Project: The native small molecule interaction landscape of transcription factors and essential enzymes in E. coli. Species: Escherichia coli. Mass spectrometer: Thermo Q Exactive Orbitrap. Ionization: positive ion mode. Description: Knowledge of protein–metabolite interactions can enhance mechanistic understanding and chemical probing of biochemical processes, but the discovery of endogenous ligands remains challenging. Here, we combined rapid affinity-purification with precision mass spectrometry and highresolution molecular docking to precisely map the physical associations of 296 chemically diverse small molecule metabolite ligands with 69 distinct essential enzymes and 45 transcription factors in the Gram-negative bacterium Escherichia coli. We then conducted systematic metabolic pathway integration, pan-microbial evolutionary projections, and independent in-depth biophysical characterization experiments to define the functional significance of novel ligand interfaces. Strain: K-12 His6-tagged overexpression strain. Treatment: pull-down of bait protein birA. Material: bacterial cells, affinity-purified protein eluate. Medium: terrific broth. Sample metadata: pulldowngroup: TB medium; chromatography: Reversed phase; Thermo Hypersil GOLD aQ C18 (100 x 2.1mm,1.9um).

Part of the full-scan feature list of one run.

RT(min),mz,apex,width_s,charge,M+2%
5.20,118.088,2.5e5,27,-,-
5.20,116.143,2.0e5,64,-,-
5.27,300.264,1.6e5,9,-,-
5.27,183.149,1.1e5,13,-,-
5.35,293.243,8.2e4,103,-,-
5.42,220.246,8.2e4,34,-,-
5.44,459.111,7.3e4,48,-,-
5.48,116.143,5.6e6,11,1,1
5.48,279.264,1.7e5,15,-,-
5.50,235.331,9.8e4,11,-,-
5.52,383.329,2.3e5,5,-,-
5.56,366.149,8.0e4,29,-,-
5.61,118.088,2.7e5,20,-,-
5.61,363.183,2.6e5,48,-,-
5.61,469.147,1.2e5,15,-,-
5.61,369.150,7.3e4,53,-,-
5.65,156.078,7.7e4,24,-,-
5.67,186.109,2.0e5,42,-,-
5.67,146.153,1.5e5,13,-,-
5.67,392.025,7.2e4,24,-,-
5.69,246.068,2.5e5,38,-,-
5.71,286.061,2.5e5,33,-,-
5.71,186.221,7.6e4,36,-,-
5.71,160.133,7.5e4,115,-,-
5.73,180.096,4.5e5,48,1,-
5.73,178.158,3.0e5,27,-,-
5.76,403.176,2.6e5,36,-,-
5.78,128.953,7.2e5,38,-,-
5.78,297.212,6.8e5,52,-,-
5.78,168.945,7.8e4,14,-,-
5.78,208.938,7.3e4,28,-,-
5.80,118.156,2.7e5,34,-,-
5.80,124.109,2.6e5,47,-,-
5.80,141.107,2.5e5,38,-,-
5.80,235.331,1.5e5,8,-,-
5.80,197.164,7.7e4,5,-,-
5.80,314.279,7.5e4,10,-,-
5.80,274.909,7.4e4,27,-,-
5.90,480.298,1.0e5,37,-,-
5.95,118.088,3.1e5,24,-,-
5.97,298.215,1.0e5,41,-,-
5.99,265.136,1.1e5,32,-,-
6.01,536.233,9.5e4,10,-,-
6.03,265.365,1.3e5,58,-,-
6.07,397.137,1.1e5,19,-,-
6.14,235.143,2.0e5,29,-,-
6.18,386.373,1.4e5,8,-,-
6.22,118.157,3.4e5,18,-,-
6.33,203.242,1.0e5,19,-,-
6.35,118.089,2.8e5,13,-,-
6.35,235.335,1.8e5,21,-,-
6.35,265.136,1.1e5,14,-,-
6.39,267.246,8.2e4,10,-,-
6.39,357.144,7.4e4,14,-,-
6.41,361.149,3.4e5,63,-,-
6.43,209.201,1.7e5,25,-,-
6.43,443.124,7.5e4,7,-,-
6.47,118.156,3.3e5,12,-,-
6.47,265.361,1.6e5,68,-,-
6.47,293.243,9.2e4,5,-,-
6.49,265.131,1.4e5,40,-,-
6.53,425.376,3.2e5,9,1,-
6.53,128.953,7.5e4,14,-,-
6.57,235.336,1.8e5,7,-,-
6.60,235.140,2.5e5,19,-,-
6.60,458.338,1.7e5,11,-,-
6.60,105.138,1.3e5,22,-,-
6.60,124.109,9.3e4,25,-,-
6.62,321.183,1.8e6,85,1,-
6.62,364.148,3.4e5,71,-,-
6.62,369.150,2.2e5,62,-,-
6.64,297.211,2.7e5,39,-,-
6.64,363.147,2.0e5,63,-,-
6.64,565.386,1.5e5,6,-,-
6.64,186.110,9.5e4,37,-,-
6.66,403.109,1.1e5,51,-,-
6.66,218.189,9.2e4,21,-,-
6.66,293.243,8.9e4,8,-,-
6.68,367.148,4.9e5,59,-,-
6.68,365.147,3.3e5,76,-,-
6.70,118.156,4.8e5,16,-,-
6.72,123.091,1.3e5,29,-,-
6.72,329.246,9.5e4,12,-,-
6.72,120.138,7.1e4,20,-,-
6.74,118.088,4.7e5,10,-,-
6.76,425.376,2.7e6,6,1,-
6.76,441.370,5.4e5,4,1,-
6.76,118.087,2.7e5,10,-,-
6.76,1067.352,1.6e5,404,-,-
6.78,534.354,1.7e5,6,-,-
6.78,651.387,1.6e5,5,-,-
6.78,550.268,1.5e5,6,-,-
6.80,366.149,2.2e5,59,-,-
6.80,141.102,1.1e5,47,-,-
6.82,483.381,1.1e5,19,-,-
6.82,445.125,8.6e4,5,-,-
6.84,400.109,9.2e4,36,-,-
6.87,116.143,2.6e6,52,1,-
6.87,192.174,1.4e5,68,-,-
6.87,117.987,9.2e4,24,-,-
6.89,578.380,2.8e5,5,-,-
6.89,359.134,7.5e4,11,-,-
6.91,292.180,9.3e4,33,-,-
6.91,203.243,9.2e4,10,-,-
6.91,397.110,7.1e4,16,-,-
6.93,235.335,3.0e5,15,-,-
6.93,363.132,1.0e5,12,-,-
6.93,367.136,7.8e4,20,-,-
6.95,622.406,1.8e5,5,-,-
6.95,152.070,1.3e5,19,-,-
6.95,124.109,1.0e5,16,-,-
6.95,118.152,8.6e4,12,-,-
6.95,164.143,8.0e4,9,-,-
6.97,118.225,7.6e4,20,-,-
6.99,877.775,1.3e5,110,-,-
6.99,118.093,1.0e5,14,-,-
7.03,118.157,5.0e5,20,-,-
7.07,141.107,1.5e5,55,-,-
7.09,118.087,4.6e5,9,-,-
7.15,343.294,1.1e6,6,1,-
7.15,460.410,7.9e5,6,1,-
7.15,444.415,4.4e5,7,1,-
7.15,265.363,1.4e5,57,-,-
7.15,381.127,9.5e4,26,-,-
7.17,468.331,1.4e5,77,-,-
7.17,365.277,9.0e4,5,-,-
7.17,364.134,8.1e4,14,-,-
7.22,118.163,7.9e4,6,-,-
7.25,469.403,2.3e8,6,1,3
7.25,485.397,5.6e7,6,1,3
7.25,501.392,2.1e7,6,1,3
7.25,501.407,7.9e6,7,1,9
7.25,517.402,2.2e6,7,1,-
7.25,533.397,8.8e5,7,1,-
7.25,118.088,6.8e5,22,-,-
7.25,441.370,5.0e5,5,-,-
7.25,390.264,4.4e5,4,-,-
7.25,574.264,3.6e5,6,-,-
7.25,789.528,1.8e5,5,-,-
7.25,353.207,1.7e5,62,-,-
7.25,406.259,1.5e5,5,-,-
7.25,359.134,1.1e5,21,-,-
7.25,513.407,1.0e5,6,-,-
7.25,118.153,1.0e5,16,-,-
7.27,523.373,4.7e5,8,1,-
7.27,666.432,1.3e5,5,-,-
7.27,265.134,1.2e5,28,-,-
7.29,710.458,1.6e5,12,-,-
7.29,425.376,1.1e5,24,-,-
7.31,488.299,2.8e6,6,1,-
7.31,409.161,9.0e5,5,-,-
7.31,526.276,7.8e5,5,-,-
7.33,525.428,9.2e5,5,-,-
7.33,798.510,1.0e5,8,-,-
7.35,319.167,2.7e5,96,-,-
7.35,364.133,8.3e4,8,-,-
7.37,118.156,6.4e5,10,-,-
7.37,518.422,1.9e5,5,-,-
7.37,105.138,1.2e5,90,-,-
7.39,515.423,1.4e7,7,1,4
7.39,531.418,3.4e6,7,1,4
7.39,547.412,2.0e6,7,1,-
7.39,483.418,5.2e5,6,-,-
7.39,569.394,2.7e5,6,1,-
7.39,118.225,1.1e5,8,-,-
7.39,381.127,1.0e5,7,-,-
7.39,877.815,9.1e4,11,-,-
7.42,513.428,8.4e5,5,1,-
7.42,258.216,1.2e5,13,-,-
7.42,141.107,1.2e5,38,-,-
7.43,118.158,5.5e5,18,-,-
7.43,238.245,2.5e5,43,-,-
7.43,152.070,1.0e5,14,-,-
7.45,257.219,3.6e6,43,-,-
7.47,164.143,1.6e5,8,-,-
7.47,121.130,9.0e4,18,-,-
7.49,118.020,9.9e4,12,-,-
7.49,118.161,8.6e4,11,-,-
7.51,477.379,1.9e6,5,1,-
7.51,563.434,5.3e5,8,-,-
7.51,493.374,5.1e5,5,-,-
7.51,547.431,4.5e5,10,1,-
7.51,293.242,1.4e5,12,-,-
7.51,541.438,1.3e5,11,-,-
7.53,488.312,1.1e6,5,-,-
7.55,529.439,5.6e7,8,1,4
7.55,497.433,2.6e6,6,1,-
7.55,118.089,7.1e5,15,-,-
7.55,601.480,2.0e5,5,-,-
7.55,199.216,7.8e4,10,-,-
7.57,545.433,1.5e7,8,1,5
7.57,561.428,9.1e6,8,1,-
7.57,513.428,7.5e5,6,-,-
7.57,583.410,5.9e5,8,1,-
7.57,488.441,4.3e5,6,-,-
7.57,371.326,3.5e5,5,-,-
7.57,117.986,1.4e5,63,-,-
7.59,516.331,3.2e6,5,1,-
7.59,532.326,6.4e5,5,-,-
7.59,554.307,2.7e5,5,-,-
